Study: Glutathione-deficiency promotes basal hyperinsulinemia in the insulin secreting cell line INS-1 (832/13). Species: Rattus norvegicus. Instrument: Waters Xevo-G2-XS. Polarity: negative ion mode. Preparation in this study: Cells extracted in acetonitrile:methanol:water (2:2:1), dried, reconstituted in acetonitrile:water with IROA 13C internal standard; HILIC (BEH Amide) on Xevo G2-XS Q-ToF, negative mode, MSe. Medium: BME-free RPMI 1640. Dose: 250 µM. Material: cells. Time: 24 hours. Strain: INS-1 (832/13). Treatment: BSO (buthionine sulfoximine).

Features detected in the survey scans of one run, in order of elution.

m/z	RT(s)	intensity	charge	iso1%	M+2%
202.070	205	6.5e3	-	-	-
178.017	205	6.4e3	-	-	-
287.143	205	7.5e4	-	-	-
124.989	205	4.2e4	-	-	-
158.027	205	2.1e4	-	-	-
300.034	205	2.0e4	-	-	-
297.075	205	1.9e4	-	-	-
106.979	205	1.8e4	-	-	-
166.250	205	1.7e4	-	-	-
226.039	205	1.5e4	-	-	-
79.956	205	1.2e4	-	-	-
278.162	205	1.1e4	-	-	-
456.210	205	9.4e3	-	-	-
250.089	205	8.4e3	-	-	-
236.023	205	8.4e3	-	-	-
329.257	205	7.7e3	-	-	-
597.301	205	7.1e3	-	-	-
124.006	205	6.6e3	-	-	-
231.044	205	6.6e3	-	-	-
404.107	205	5.6e3	-	-	-
225.172	205	8.5e4	-	-	-
309.100	205	4.4e4	-	-	-
224.168	205	3.9e4	-	-	-
337.062	205	1.4e4	-	-	-
241.032	205	1.1e4	-	-	-
343.211	205	9.7e3	-	-	-
252.088	205	9.2e3	-	-	-
180.033	205	7.0e3	-	-	-
496.398	205	6.4e3	1	33	-
227.069	205	6.2e3	-	-	-
364.114	205	5.8e3	-	-	-
181.026	205	5.6e3	-	-	-
339.056	205	5.5e3	-	-	-
210.016	205	6.5e4	1	6	-
137.986	205	1.4e4	-	-	-
292.178	205	1.0e4	-	-	-
446.258	205	7.8e3	-	-	-
197.957	206	2.8e4	-	-	-
222.990	206	2.6e4	-	-	-
300.968	206	2.6e4	-	-	-
329.094	206	2.5e4	1	25	-
293.180	206	1.6e4	-	-	-
469.139	206	1.5e4	1	26	39
302.929	206	1.5e4	1	25	19
221.128	206	1.2e4	-	-	-
400.101	206	9.6e3	-	-	-
243.134	206	9.1e3	-	-	-
221.994	206	6.3e3	-	-	-
301.930	206	6.1e3	-	-	-
307.067	206	6.0e3	-	-	-
276.930	206	4.8e4	-	-	-
257.924	206	4.7e4	-	-	-
330.917	206	3.4e4	1	21	39
259.921	206	3.2e4	-	-	-
260.919	206	2.2e4	-	-	-
442.140	206	1.1e4	-	-	-
275.933	206	9.7e3	-	-	-
311.911	206	9.6e3	-	-	-
379.907	206	8.9e3	-	-	-
252.940	206	8.6e3	-	-	-
282.956	206	8.5e3	-	-	-
194.047	206	8.5e3	-	-	-
277.929	206	7.7e3	-	-	-
329.921	206	7.0e3	-	-	-
312.907	206	4.3e4	1	23	42
380.905	206	2.0e4	1	25	19
404.941	206	9.9e3	-	-	-
362.892	206	5.2e3	-	-	-
407.278	207	5.0e4	1	22	4
214.913	207	2.4e4	1	13	11
253.067	207	1.9e4	-	-	-
325.188	207	1.2e4	-	-	-
540.177	207	8.4e3	1	32	42
256.962	207	8.0e3	-	-	-
360.935	207	7.5e3	-	-	-
196.996	207	6.7e3	-	-	-
399.104	207	5.7e3	-	-	-
371.103	207	3.5e4	-	-	-
373.102	207	1.3e4	-	-	-
219.045	207	2.2e4	-	-	-
172.956	207	1.5e4	1	11	17
336.899	207	1.4e4	-	-	-
250.980	207	7.9e3	-	-	-
468.368	207	6.6e3	1	28	-
300.066	207	6.1e3	-	-	-
249.054	208	4.1e4	-	-	-
223.039	208	3.2e4	-	-	-
345.252	208	8.5e3	-	-	-
440.871	208	7.1e3	1	29	22
344.249	208	6.1e3	-	-	-
311.101	208	5.4e3	-	-	-
348.055	209	1.3e4	1	18	39
210.930	209	1.1e4	-	-	-
281.089	209	5.4e3	-	-	-
208.933	209	2.4e4	-	-	-
164.837	209	1.7e4	-	-	-
236.057	209	1.4e4	-	-	-
166.834	209	7.9e3	1	13	-
192.065	209	7.1e3	-	-	-
162.839	210	2.2e4	-	-	-
236.054	210	1.4e4	-	-	-
286.910	210	8.8e3	1	18	65
372.106	210	7.0e3	-	-	-
299.220	210	5.4e3	-	-	-
295.105	210	1.6e4	1	14	34
222.076	210	2.6e4	-	-	-
300.039	210	9.6e3	-	-	-
155.910	211	1.5e4	-	-	-
164.071	211	7.3e4	1	9	-
330.167	211	2.9e4	-	-	-
329.165	211	2.2e4	-	-	-
157.906	211	1.2e4	-	-	-
460.306	211	5.6e3	1	32	-
221.058	211	1.1e4	-	-	-
328.159	211	9.5e3	-	-	-
407.278	212	4.0e4	1	21	4
191.037	212	4.0e4	1	9	-
118.040	212	7.0e3	-	-	-
208.061	212	5.2e4	1	11	-
192.990	212	6.7e3	-	-	-
227.069	212	5.4e3	-	-	-
241.118	212	6.4e4	-	-	-
597.182	212	5.5e4	1	26	43
207.161	212	4.7e4	-	-	-
206.158	212	2.2e4	-	-	-
252.442	212	1.7e4	-	-	-
325.198	212	1.6e4	-	-	-
249.145	212	1.4e4	-	-	-
555.349	212	9.2e3	1	32	-
182.929	212	5.2e3	-	-	-
255.232	213	8.2e3	-	-	-
227.066	213	5.7e3	-	-	-
190.285	213	5.7e3	-	-	-
147.030	214	3.0e4	-	-	-
248.973	214	1.3e4	-	-	-
134.893	214	1.3e4	-	-	-
119.035	214	5.7e3	-	-	-
270.976	215	1.6e4	-	-	-
221.013	215	1.4e4	-	-	-
132.011	215	8.9e3	1	8	-
89.023	216	1.8e4	1	5	-
221.010	216	1.8e4	-	-	-
189.050	216	1.1e4	-	-	-
248.970	218	1.3e4	-	-	-
258.922	219	7.9e3	-	-	-
568.267	219	6.3e3	1	31	-
267.067	219	3.6e4	1	11	-
619.287	220	5.5e3	1	29	21
197.806	220	1.1e4	-	-	-
207.113	220	9.1e3	-	-	-
524.297	221	1.5e4	1	26	7
180.051	221	7.7e3	-	-	-
199.804	221	5.3e3	-	-	-
269.108	222	8.5e3	-	-	-
195.809	222	8.5e3	-	-	-
431.225	223	6.1e3	1	30	-
321.065	223	2.1e4	1	12	38
454.151	224	8.1e3	1	21	-
263.402	224	4.4e4	-	-	-
142.049	225	4.2e4	1	6	-
348.081	225	1.1e4	1	15	9
531.155	225	5.9e4	1	18	11
174.075	225	1.6e4	-	-	-
189.039	225	1.4e4	-	-	-
513.108	226	1.5e4	1	22	12
167.082	226	1.3e4	1	12	-
201.070	226	3.8e4	1	10	5
248.970	226	1.3e4	-	-	-
436.103	226	1.2e4	1	18	-
158.027	226	9.1e3	-	-	-
330.038	226	6.3e3	-	-	-
303.018	226	9.2e3	-	-	-
267.067	227	2.4e4	1	12	-
250.092	227	5.3e3	1	30	-
248.973	227	1.3e4	-	-	-
619.288	228	6.1e4	1	25	12
130.086	228	1.7e4	1	8	-
262.091	228	5.3e4	-	-	-
599.319	228	4.0e4	1	26	7
235.039	228	1.9e4	-	-	-
214.071	229	2.0e4	-	-	-
526.164	229	2.0e4	1	26	-
161.841	229	5.4e3	-	-	-
597.302	230	2.3e4	1	27	-
248.973	230	1.3e4	-	-	-
248.970	230	1.3e4	-	-	-
258.052	231	5.5e3	-	-	-
237.138	231	5.7e4	-	-	-
236.133	231	2.5e4	-	-	-
227.103	231	6.4e3	-	-	-
215.081	232	1.5e4	1	14	-
167.011	233	1.1e4	-	-	-
571.287	233	1.6e4	1	27	8
221.841	233	7.5e3	-	-	-
526.287	233	6.7e3	-	-	-
255.821	234	1.2e4	-	-	-
219.845	234	1.1e4	-	-	-
619.288	234	3.4e4	1	30	-
257.819	234	1.3e4	-	-	-
255.235	234	7.7e3	-	-	-
160.841	234	1.7e4	-	-	-
201.025	234	1.1e4	-	-	-
599.319	235	2.4e4	1	26	6
597.303	236	1.6e4	1	27	-
526.395	236	7.4e3	-	-	-
255.232	237	9.4e3	-	-	-
241.168	237	6.4e3	-	-	-
263.106	237	9.0e3	1	16	-
94.979	237	6.3e3	-	-	-
164.919	239	2.1e4	-	-	-
121.029	239	1.3e4	1	10	-
283.029	239	1.2e4	1	17	-
236.079	239	1.1e4	-	-	-
192.051	239	5.7e3	-	-	-
164.309	239	8.1e4	-	-	-
256.060	239	1.8e4	-	-	-
103.054	239	1.8e4	1	10	-
172.098	239	1.6e4	-	-	-
217.028	239	1.0e4	-	-	-
246.074	239	1.0e4	-	-	-
352.126	239	5.9e3	-	-	-
173.101	239	4.1e4	-	-	-
571.289	239	2.9e4	1	23	7
351.132	239	2.4e4	-	-	-
258.056	239	8.3e3	1	17	-
325.184	239	8.2e3	1	22	-
260.073	239	6.1e3	-	-	-
469.141	239	8.9e3	1	29	39
328.211	240	3.2e4	1	17	-
371.103	240	2.0e4	1	20	39
656.399	240	8.9e3	1	33	-
267.067	240	7.8e3	-	-	-
540.178	240	6.7e3	1	28	40
464.301	240	3.8e4	1	26	5
398.107	240	1.6e4	1	25	36
261.041	240	1.2e4	-	-	-
442.140	240	8.1e3	1	30	40
267.063	240	7.3e3	-	-	-
569.272	240	7.3e3	1	27	-
298.140	240	7.2e3	-	-	-
342.166	240	1.8e4	-	-	-
390.142	240	1.1e4	-	-	-
425.122	240	5.3e3	-	-	-
203.342	241	2.7e4	-	-	-
142.065	241	2.6e4	1	12	-
159.092	241	1.3e4	1	12	-
285.082	241	5.3e3	-	-	-
116.049	241	4.9e4	1	8	-
429.154	241	8.1e3	-	-	-
366.107	242	2.6e4	-	-	-
248.970	242	1.2e4	-	-	-
317.148	244	1.3e4	1	19	-
356.158	244	6.4e3	-	-	-
313.098	245	7.4e3	-	-	-
215.033	245	5.1e4	1	6	29
130.843	245	3.1e4	-	-	-
135.103	245	1.3e4	-	-	-
258.922	245	8.8e3	-	-	-
343.171	245	8.2e3	1	29	18
305.145	245	7.3e3	-	-	-
132.866	245	5.5e3	-	-	-
448.192	245	5.3e3	1	27	-
130.350	245	7.5e4	-	-	-
283.163	245	5.7e4	1	11	-
136.107	245	5.2e4	-	-	-
130.841	245	3.1e4	-	-	-
476.260	245	2.6e4	1	23	5
349.125	245	2.2e4	1	14	41
398.105	245	1.4e4	-	-	-
282.082	245	1.2e4	-	-	-
179.054	245	1.1e4	1	11	-
414.241	245	8.4e3	1	34	18
198.075	245	6.2e3	-	-	-
251.071	246	6.4e4	-	-	-
162.838	246	1.1e4	-	-	-
328.211	247	4.3e4	1	16	-
160.840	247	1.1e4	-	-	-
210.154	247	7.8e3	-	-	-
252.072	247	6.1e3	-	-	-
311.180	248	1.0e4	-	-	-
310.181	248	6.5e3	-	-	-
357.061	248	5.4e3	-	-	-
255.232	249	9.2e3	-	-	-
413.203	250	1.8e4	-	-	-
431.227	250	6.6e3	1	24	-
248.970	251	1.2e4	-	-	-
128.034	251	2.1e4	1	6	-
226.147	251	1.8e4	-	-	-
295.105	251	1.0e4	1	15	37
225.144	251	7.6e3	-	-	-
260.076	251	5.6e3	-	-	-
195.135	252	1.4e4	-	-	-
194.131	252	5.8e3	-	-	-
289.131	252	2.7e4	1	17	-
196.060	252	5.8e3	-	-	-
153.065	252	7.6e4	1	7	-
165.032	252	3.7e4	1	5	-
189.065	253	7.4e3	-	-	-
317.147	253	6.8e3	-	-	-
333.122	254	6.0e4	1	14	7
198.074	254	1.6e4	1	11	-
414.245	254	7.0e3	1	31	21
130.843	255	2.1e4	-	-	-
204.019	255	1.2e4	1	9	39
621.263	255	1.1e4	1	29	19
304.153	255	8.1e3	-	-	-
536.174	255	5.2e3	-	-	-
806.290	255	8.3e4	1	29	30
299.456	255	7.2e4	1	26	3
468.189	255	7.1e4	1	17	14
130.350	255	5.8e4	-	-	-
721.200	255	4.9e4	1	25	30
904.268	255	3.1e4	1	33	39
975.343	255	2.5e4	1	34	40
890.253	255	1.9e4	1	31	41
636.110	255	1.4e4	1	33	34
1073.322	255	1.3e4	1	42	47
988.228	255	9.2e3	1	39	59
1059.306	255	8.1e3	1	44	58
550.190	255	7.4e3	1	25	-
1144.394	255	7.4e3	-	-	-
805.161	255	6.4e3	1	35	-
637.494	255	6.4e3	-	-	-
305.157	256	3.7e4	1	8	7
136.107	256	2.3e4	-	-	-
819.177	256	1.9e4	1	30	39
383.098	256	1.5e4	1	17	16
135.103	256	7.4e3	-	-	-
643.255	256	6.2e3	1	28	-
650.126	256	5.7e4	1	19	29
833.195	256	2.5e4	1	27	39
467.060	256	2.2e4	1	17	19
748.103	256	1.9e4	1	26	40
565.037	256	1.8e4	1	20	30
1002.247	256	1.1e4	1	40	50
917.156	256	9.4e3	1	33	47
734.090	256	8.6e3	1	29	34
805.169	256	6.2e3	1	36	-
832.065	256	6.0e3	-	-	-
903.140	256	5.3e3	-	-	-
664.143	256	7.6e4	1	20	27
579.053	256	5.6e4	1	16	28
397.114	256	3.0e4	1	14	15
762.119	256	1.9e4	1	28	38
846.082	256	1.0e4	1	28	48
931.170	256	8.6e3	1	31	49
663.014	256	8.5e3	1	22	35
860.099	256	8.0e3	1	37	57
760.993	256	6.6e3	-	-	-
272.099	256	5.3e3	-	-	-
593.070	256	7.9e4	1	15	26
691.047	256	2.2e4	1	20	37
677.030	256	2.0e4	1	19	37
775.006	256	1.3e4	1	24	44
228.339	256	1.3e4	-	-	-
789.023	256	1.3e4	1	24	45
1010.894	256	6.2e3	1	38	71
395.986	257	1.8e4	1	18	-
493.962	257	1.7e4	1	21	29
1010.904	257	5.9e3	1	40	75
312.024	257	2.0e4	-	-	-
757.884	257	8.1e3	-	-	-
237.056	257	7.9e3	-	-	-
841.847	257	7.6e3	-	-	-
743.869	257	7.2e3	-	-	-
925.809	257	5.8e3	-	-	-
507.979	257	6.7e4	1	11	27
326.041	257	5.5e4	1	11	13
605.955	257	2.8e4	1	14	34
591.940	257	9.6e3	-	-	-
703.934	258	2.3e4	1	18	45
939.829	258	1.1e4	-	-	-
387.154	258	1.1e4	1	16	-
689.915	258	8.9e3	-	-	-
1037.802	258	6.6e3	-	-	-
953.843	258	9.3e3	1	23	74
855.863	258	7.0e3	1	24	63
1051.818	258	5.3e3	1	30	89
619.971	259	4.5e4	1	16	35
717.949	259	3.2e4	1	17	42
801.915	259	9.8e3	1	22	52
815.927	260	1.0e4	-	-	-
658.779	260	7.0e3	-	-	-
574.817	260	6.7e3	-	-	-
817.925	260	6.4e3	1	23	25
316.080	260	3.0e4	-	-	-
672.794	260	2.5e4	1	13	52
854.736	260	1.9e4	1	15	67
952.713	260	1.4e4	1	21	-
756.757	260	9.9e3	-	-	-
414.056	260	6.2e3	-	-	-
302.064	260	6.1e3	-	-	-
758.756	260	6.0e3	-	-	-
336.971	260	9.1e3	-	-	-
434.946	260	7.5e3	-	-	-
868.752	261	6.1e4	-	-	-
330.897	261	5.5e3	-	-	-
858.730	261	5.4e3	-	-	-
770.774	261	2.9e4	-	-	-
772.771	261	1.8e4	1	15	26
